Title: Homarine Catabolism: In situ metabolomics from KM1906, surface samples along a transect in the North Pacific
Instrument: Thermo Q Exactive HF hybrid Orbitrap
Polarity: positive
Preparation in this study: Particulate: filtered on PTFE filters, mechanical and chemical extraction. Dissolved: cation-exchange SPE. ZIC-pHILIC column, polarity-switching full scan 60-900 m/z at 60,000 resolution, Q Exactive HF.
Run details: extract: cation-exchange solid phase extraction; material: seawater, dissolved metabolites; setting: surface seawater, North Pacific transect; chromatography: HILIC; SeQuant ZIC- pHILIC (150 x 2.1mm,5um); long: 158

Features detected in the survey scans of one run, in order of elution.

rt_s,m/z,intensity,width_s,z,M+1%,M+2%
829,262.939,2.7e4,15,-,-,-
829,578.867,2.1e4,55,-,-,-
829,319.107,2.1e4,19,-,-,-
829,230.175,1.9e4,22,-,-,-
829,229.199,1.7e4,16,-,-,-
829,97.084,1.7e4,25,-,-,-
830,268.947,8.9e4,18,-,-,-
830,362.993,2.5e4,14,-,-,-
830,448.958,2.4e4,8,-,-,-
830,435.951,2.2e4,73,-,-,-
830,500.890,2.1e4,41,-,-,-
830,420.930,1.8e4,20,-,-,-
830,442.912,1.6e4,11,-,-,-
830,123.081,1.6e4,7,-,-,-
830,603.882,1.5e4,10,-,-,-
831,364.027,4.3e4,17,-,-,-
831,270.041,3.6e4,15,-,-,-
831,164.930,2.3e4,82,-,-,-
831,387.938,1.8e4,18,-,-,-
831,414.929,1.6e4,21,-,-,-
831,317.942,1.5e4,7,-,-,-
831,321.967,3.3e4,18,-,-,-
831,465.985,2.8e4,10,-,-,-
831,329.018,1.6e4,10,-,-,-
834,313.983,3.2e4,32,-,-,-
835,220.925,4.4e4,16,-,-,-
836,95.024,7.8e4,156,-,-,-
836,174.112,1.7e4,23,-,-,-
836,162.984,1.6e4,19,-,-,-
838,390.964,3.3e4,70,-,-,-
838,89.060,1.7e4,42,-,-,-
838,504.861,1.6e4,12,-,-,-
839,77.039,3.5e4,47,-,-,-
839,195.122,1.7e4,121,-,-,-
839,156.077,1.6e4,63,-,-,-
840,600.849,2.0e4,17,-,-,-
840,106.066,1.7e4,15,-,-,-
841,142.948,4.3e4,49,-,-,-
841,378.862,2.2e4,11,-,-,-
841,170.154,2.1e4,33,-,-,-
841,502.881,2.0e4,15,-,-,-
841,477.869,1.8e4,15,-,-,-
842,244.933,2.0e4,52,-,-,-
842,113.096,1.6e4,7,-,-,-
842,215.164,1.6e4,16,-,-,-
842,274.910,1.5e4,10,-,-,-
844,129.077,2.1e4,173,-,-,-
844,111.081,1.9e4,122,-,-,-
844,362.929,1.7e4,68,-,-,-
845,196.941,1.7e4,8,-,-,-
845,256.165,1.7e4,35,-,-,-
845,120.972,1.6e4,17,-,-,-
846,156.948,4.5e4,11,-,-,-
846,357.098,2.0e4,119,-,-,-
846,200.968,1.8e4,7,-,-,-
846,284.295,1.5e4,84,-,-,-
847,134.967,4.4e4,13,-,-,-
847,300.928,3.7e4,39,-,-,-
847,338.885,2.0e4,8,-,-,-
847,209.154,1.7e4,62,-,-,-
847,230.916,1.6e4,9,-,-,-
847,416.862,1.6e4,15,-,-,-
847,205.947,1.6e4,9,-,-,-
848,420.877,4.2e4,10,-,-,-
848,520.837,1.9e4,8,-,-,-
848,133.134,1.7e4,17,-,-,-
848,276.898,1.6e4,5,-,-,-
848,147.080,1.6e4,7,-,-,-
848,210.196,1.6e4,75,-,-,-
848,493.900,1.5e4,7,-,-,-
848,354.026,1.5e4,12,-,-,-
848,442.860,1.5e4,7,-,-,-
848,109.076,1.5e4,42,-,-,-
849,204.913,4.5e4,9,-,-,-
849,184.949,3.3e4,11,-,-,-
849,354.051,2.0e4,31,-,-,-
849,102.067,1.8e4,96,-,-,-
850,498.855,5.8e4,10,-,-,-
850,180.894,3.5e4,9,-,-,-
850,419.881,1.8e4,5,-,-,-
850,421.874,1.5e4,20,-,-,-
851,186.953,2.1e4,32,-,-,-
851,208.934,2.0e4,24,-,-,-
851,306.852,1.7e4,6,-,-,-
852,284.870,6.2e4,8,-,-,-
852,378.905,5.6e4,10,1,29,-
852,240.956,4.2e4,10,-,-,-
852,520.355,2.9e4,9,-,-,-
852,239.922,2.7e4,9,-,-,-
852,342.900,2.4e4,10,-,-,-
852,295.973,2.4e4,22,-,-,-
852,224.979,2.1e4,9,-,-,-
852,576.832,1.9e4,11,-,-,-
853,260.001,6.2e4,31,-,-,-
853,166.014,5.2e4,12,-,-,-
853,297.897,4.0e4,7,-,-,-
853,338.924,3.3e4,8,-,-,-
853,144.934,2.6e4,12,-,-,-
853,166.916,2.0e4,10,-,-,-
853,402.867,1.9e4,24,-,-,-
853,451.927,1.9e4,9,-,-,-
853,223.945,1.7e4,5,-,-,-
853,399.347,1.6e4,15,-,-,-
853,415.922,1.5e4,7,-,-,-
853,377.909,1.5e4,16,-,-,-
854,285.964,6.4e4,8,-,-,-
854,244.191,5.7e4,572,-,-,-
854,340.865,4.4e4,8,-,-,-
854,497.832,2.1e4,6,-,-,-
854,404.819,2.1e4,7,-,-,-
854,502.787,2.0e4,7,-,-,-
854,236.985,1.7e4,28,-,-,-
854,303.915,1.6e4,9,-,-,-
855,377.882,5.1e4,7,-,-,-
855,264.884,3.5e4,8,-,-,-
855,373.950,3.2e4,15,-,-,-
855,292.942,3.0e4,12,-,-,-
855,450.904,2.8e4,13,-,-,-
855,281.008,2.5e4,9,-,-,-
855,259.928,1.9e4,21,-,-,-
855,122.060,1.7e4,51,-,-,-
855,447.347,1.6e4,37,-,-,-
856,405.913,2.7e4,10,-,-,-
856,330.954,2.0e4,21,-,-,-
856,417.847,1.8e4,8,-,-,-
856,195.088,1.8e4,29,-,-,-
856,176.961,1.8e4,29,-,-,-
856,460.815,1.7e4,12,-,-,-
856,335.910,1.6e4,22,-,-,-
856,380.885,1.6e4,22,-,-,-
857,179.010,4.4e4,22,-,-,-
857,375.929,2.5e4,11,-,-,-
857,333.968,2.3e4,23,-,-,-
857,93.045,2.3e4,99,-,-,-
857,604.910,1.9e4,11,-,-,-
857,241.003,1.8e4,56,-,-,-
857,601.853,1.7e4,20,-,-,-
857,86.097,1.6e4,24,-,-,-
857,565.897,1.6e4,11,-,-,-
858,223.977,6.5e4,425,-,-,-
858,602.915,6.4e4,18,-,-,-
858,366.909,2.5e4,19,-,-,-
858,136.076,1.5e4,44,-,-,-
859,487.920,6.3e4,20,-,-,-
859,118.123,5.7e4,618,-,-,-
859,481.904,2.8e4,16,-,-,-
859,356.279,1.7e4,23,-,-,-
859,340.348,1.6e4,41,-,-,-
860,711.891,2.4e4,12,-,-,-
861,712.953,8.1e4,14,1,15,39
861,709.994,2.6e4,11,-,-,-
861,254.973,2.3e4,18,-,-,-
861,445.948,2.2e4,20,-,-,-
861,596.897,2.1e4,14,-,-,-
861,440.993,2.1e4,13,-,-,-
861,350.944,1.7e4,16,-,-,-
862,135.024,2.8e4,14,-,-,-
862,211.005,2.2e4,16,-,-,-
862,832.902,2.0e4,15,-,-,-
862,251.985,2.0e4,52,-,-,-
862,174.112,1.6e4,37,-,-,-
862,575.977,1.6e4,11,-,-,-
863,230.995,8.6e4,14,-,-,-
863,227.267,1.6e4,9,-,-,-
863,314.147,1.6e4,74,-,-,-
863,827.946,4.2e4,12,-,-,-
863,480.006,2.0e4,13,-,-,-
863,149.117,1.7e4,57,-,-,-
863,366.373,1.6e4,21,-,-,-
863,560.943,1.5e4,14,-,-,-
864,822.992,3.8e4,11,-,-,-
864,250.017,3.1e4,11,-,-,-
864,365.011,2.1e4,11,-,-,-
864,767.972,1.5e4,5,-,-,-
865,675.936,1.5e4,16,-,-,-
866,599.955,3.2e4,12,-,-,-
866,207.018,2.7e4,67,-,-,-
866,141.983,1.8e4,19,-,-,-
866,829.944,1.7e4,10,-,-,-
866,416.373,1.6e4,62,-,-,-
867,670.981,2.2e4,12,-,-,-
867,325.999,2.0e4,15,-,-,-
867,215.961,1.7e4,20,-,-,-
868,161.059,2.0e4,19,-,-,-
868,100.040,1.8e4,190,-,-,-
869,235.950,6.5e4,21,-,-,-
869,717.908,4.9e4,18,-,-,-
869,607.870,3.7e4,8,-,-,-
869,492.876,3.6e4,7,-,-,-
869,722.864,3.0e4,7,-,-,-
869,716.847,2.0e4,14,-,-,-
870,372.926,6.8e4,20,-,-,-
870,285.964,5.4e4,9,-,-,-
870,486.859,2.4e4,19,-,-,-
870,172.097,1.8e4,56,-,-,-
870,680.892,1.6e4,17,-,-,-
871,139.988,3.2e4,65,-,-,-
871,412.891,2.3e4,10,-,-,-
871,405.913,2.0e4,8,-,-,-
871,340.348,1.7e4,12,-,-,-
871,455.859,1.6e4,5,-,-,-
872,382.837,7.9e4,7,-,-,-
872,240.906,5.5e4,9,-,-,-
872,278.862,3.4e4,11,-,-,-
872,158.912,3.3e4,13,-,-,-
872,297.897,2.7e4,9,-,-,-
872,502.787,2.3e4,5,-,-,-
872,244.024,2.3e4,12,-,-,-
872,497.831,1.8e4,9,-,-,-
872,417.846,1.8e4,8,-,-,-
872,612.825,1.7e4,6,-,-,-
873,340.865,4.5e4,9,-,-,-
873,218.975,3.7e4,15,-,-,-
873,373.950,3.2e4,14,-,-,-
873,261.942,2.2e4,9,-,-,-
873,151.096,1.9e4,27,-,-,-
873,404.819,1.8e4,5,-,-,-
873,241.059,1.8e4,37,-,-,-
874,420.877,6.0e4,9,-,-,-
874,284.870,5.1e4,7,-,-,-
874,378.905,4.9e4,16,-,-,-
874,618.804,3.5e4,6,-,-,-
874,342.900,3.2e4,10,-,-,-
874,180.894,2.8e4,13,-,-,-
874,540.827,2.4e4,4,-,-,-
874,520.355,2.4e4,9,-,-,-
874,493.900,2.0e4,4,-,-,-
874,306.852,2.0e4,5,-,-,-
874,224.979,1.9e4,9,-,-,-
874,295.973,1.9e4,38,-,-,-
874,319.880,1.8e4,4,-,-,-
875,240.956,5.1e4,9,-,-,-
875,204.913,4.9e4,11,-,-,-
875,300.928,3.6e4,25,-,-,-
875,239.922,3.3e4,12,-,-,-
875,520.837,2.4e4,14,-,-,-
875,451.927,1.7e4,18,-,-,-
876,96.056,6.2e4,17,-,-,-
876,498.855,5.3e4,12,1,27,19
876,69.045,4.2e4,20,-,-,-
876,123.055,3.5e4,19,-,-,-
876,107.061,3.2e4,14,-,-,-
876,354.051,2.1e4,30,-,-,-
876,576.832,2.0e4,15,-,-,-
876,109.065,1.6e4,89,-,-,-
877,97.040,7.0e4,23,-,-,-
877,85.051,5.1e4,14,-,-,-
877,120.056,5.1e4,10,-,-,-
877,77.039,4.0e4,17,-,-,-
877,137.057,3.6e4,8,-,-,-
877,97.051,2.7e4,11,-,-,-
877,73.040,2.6e4,21,-,-,-
877,86.097,2.1e4,20,-,-,-
877,102.067,1.9e4,42,-,-,-
877,144.081,1.9e4,29,-,-,-
877,75.094,1.9e4,196,-,-,-
877,261.143,1.9e4,22,-,-,-
877,462.147,1.7e4,14,-,-,-
877,166.916,1.6e4,13,-,-,-
878,354.099,3.5e4,80,-,-,-
878,272.143,2.1e4,33,-,-,-
878,84.081,1.7e4,15,-,-,-
878,138.091,1.7e4,62,-,-,-
878,270.885,1.7e4,19,-,-,-
879,178.986,2.6e4,55,-,-,-
879,84.058,2.3e4,51,-,-,-
879,97.084,1.6e4,24,-,-,-
880,82.066,1.6e4,19,-,-,-
881,200.968,2.2e4,37,-,-,-
881,338.885,2.2e4,15,-,-,-
881,118.089,1.6e4,7,-,-,-
881,369.135,2.2e4,36,-,-,-
881,126.091,1.9e4,21,-,-,-
881,357.098,1.6e4,33,-,-,-
881,158.096,1.5e4,10,-,-,-
882,378.862,1.8e4,35,-,-,-
882,109.076,1.7e4,117,-,-,-
882,105.070,1.7e4,17,-,-,-
882,556.842,1.6e4,36,-,-,-
882,288.290,1.6e4,14,-,-,-
882,111.117,1.5e4,43,-,-,-
883,234.077,8.5e4,188,-,-,-
883,77.039,4.2e4,18,-,-,-
883,89.060,1.9e4,58,-,-,-
883,82.053,1.7e4,98,-,-,-
883,124.039,1.5e4,55,-,-,-
883,180.102,1.5e4,19,-,-,-
884,179.064,1.9e4,29,-,-,-
884,209.154,1.7e4,15,-,-,-
885,107.967,1.7e4,102,-,-,-
885,268.249,1.6e4,36,-,-,-
886,124.041,1.9e4,41,-,-,-
886,416.862,1.6e4,18,-,-,-
886,547.915,1.5e4,17,-,-,-
887,186.952,2.9e4,47,-,-,-
887,129.957,1.5e4,14,-,-,-
888,261.121,2.4e4,65,-,-,-
888,227.266,1.8e4,82,-,-,-
890,208.934,2.1e4,40,-,-,-
890,185.154,1.8e4,56,-,-,-
890,113.060,1.7e4,6,-,-,-
891,105.043,4.1e4,53,-,-,-
891,214.984,2.1e4,48,-,-,-
891,279.903,2.0e4,111,-,-,-
892,89.108,5.6e4,187,-,-,-
892,151.097,2.0e4,24,-,-,-
892,136.076,1.7e4,42,-,-,-
892,108.045,1.7e4,51,-,-,-
894,186.149,1.9e4,80,-,-,-
894,93.070,1.8e4,184,-,-,-
894,162.984,1.5e4,40,-,-,-
894,249.185,1.5e4,8,-,-,-
895,313.996,3.6e4,56,-,-,-
895,106.972,1.7e4,29,-,-,-
895,368.098,1.7e4,44,-,-,-
895,451.927,1.5e4,13,-,-,-
896,193.002,2.2e4,72,-,-,-
896,154.086,1.5e4,21,-,-,-
896,352.909,1.5e4,31,-,-,-
896,484.870,1.5e4,12,-,-,-
897,356.880,3.7e4,109,-,-,-
897,656.845,1.6e4,89,-,-,-
898,478.865,5.9e4,182,-,-,-
898,100.040,1.9e4,27,-,-,-
898,280.900,1.5e4,29,-,-,-
899,560.814,1.6e4,6,-,-,-
900,60.058,5.4e4,34,-,-,-
900,147.080,1.6e4,8,-,-,-
900,141.047,1.5e4,28,-,-,-
901,216.159,1.5e4,61,-,-,-
902,77.039,3.4e4,4,-,-,-
902,303.903,1.5e4,21,-,-,-
902,213.278,1.5e4,20,-,-,-
902,117.139,1.5e4,7,-,-,-
903,294.952,5.1e4,185,-,-,-
903,275.928,2.4e4,48,-,-,-
903,470.938,2.3e4,82,-,-,-
903,228.105,1.7e4,23,-,-,-
903,678.827,1.5e4,28,-,-,-
903,318.028,1.5e4,10,-,-,-
904,384.403,1.8e4,82,-,-,-
910,153.127,1.7e4,9,-,-,-
910,477.869,1.7e4,36,-,-,-
911,77.039,3.3e4,18,-,-,-
911,552.871,3.0e4,113,-,-,-
911,121.101,1.8e4,90,-,-,-
912,124.040,1.9e4,40,-,-,-
912,315.920,1.8e4,35,-,-,-
912,157.122,1.7e4,42,-,-,-
914,227.201,1.6e4,20,-,-,-
917,335.978,2.5e4,32,-,-,-
919,573.912,1.6e4,17,-,-,-
920,84.058,1.7e4,33,-,-,-
921,471.936,1.8e4,9,-,-,-
923,195.138,1.5e4,10,-,-,-
924,96.045,6.7e4,23,-,-,-
924,96.056,5.7e4,17,-,-,-
924,120.056,5.4e4,12,-,-,-
924,137.057,3.7e4,6,-,-,-
924,69.045,3.4e4,21,-,-,-
924,277.098,2.1e4,68,-,-,-
924,86.097,2.1e4,21,-,-,-
924,356.280,1.8e4,21,-,-,-
924,108.045,1.8e4,25,-,-,-
924,126.077,1.7e4,8,-,-,-
924,124.097,1.7e4,58,-,-,-
924,378.862,1.6e4,11,-,-,-
924,213.077,1.6e4,23,-,-,-
924,294.972,1.5e4,7,-,-,-
925,159.022,3.5e4,14,-,-,-
925,123.055,3.3e4,21,-,-,-
925,70.041,2.3e4,14,-,-,-
925,99.067,2.3e4,163,-,-,-
925,121.051,2.1e4,7,-,-,-
925,135.067,2.0e4,9,-,-,-
925,315.920,1.7e4,42,-,-,-
925,120.081,1.7e4,13,-,-,-
925,230.248,1.5e4,32,-,-,-
925,141.047,1.5e4,14,-,-,-
925,85.051,4.9e4,18,-,-,-
925,113.046,2.6e4,14,-,-,-
925,344.892,2.5e4,51,-,-,-
925,482.837,2.5e4,102,-,-,-
925,84.045,1.6e4,31,-,-,-
925,149.117,1.6e4,28,-,-,-
925,192.138,1.6e4,22,-,-,-
926,369.135,2.0e4,36,-,-,-
926,227.265,1.8e4,57,-,-,-
926,129.091,1.8e4,144,-,-,-
927,127.087,2.0e4,123,-,-,-
927,261.143,1.9e4,51,-,-,-
927,101.035,1.6e4,20,-,-,-
928,77.039,3.5e4,15,-,-,-
928,241.003,1.8e4,55,-,-,-
928,462.147,1.7e4,41,-,-,-
929,596.878,2.5e4,15,-,-,-
929,140.107,1.6e4,68,-,-,-
929,105.070,1.6e4,32,-,-,-
929,298.903,1.6e4,8,-,-,-
929,358.201,1.6e4,18,-,-,-
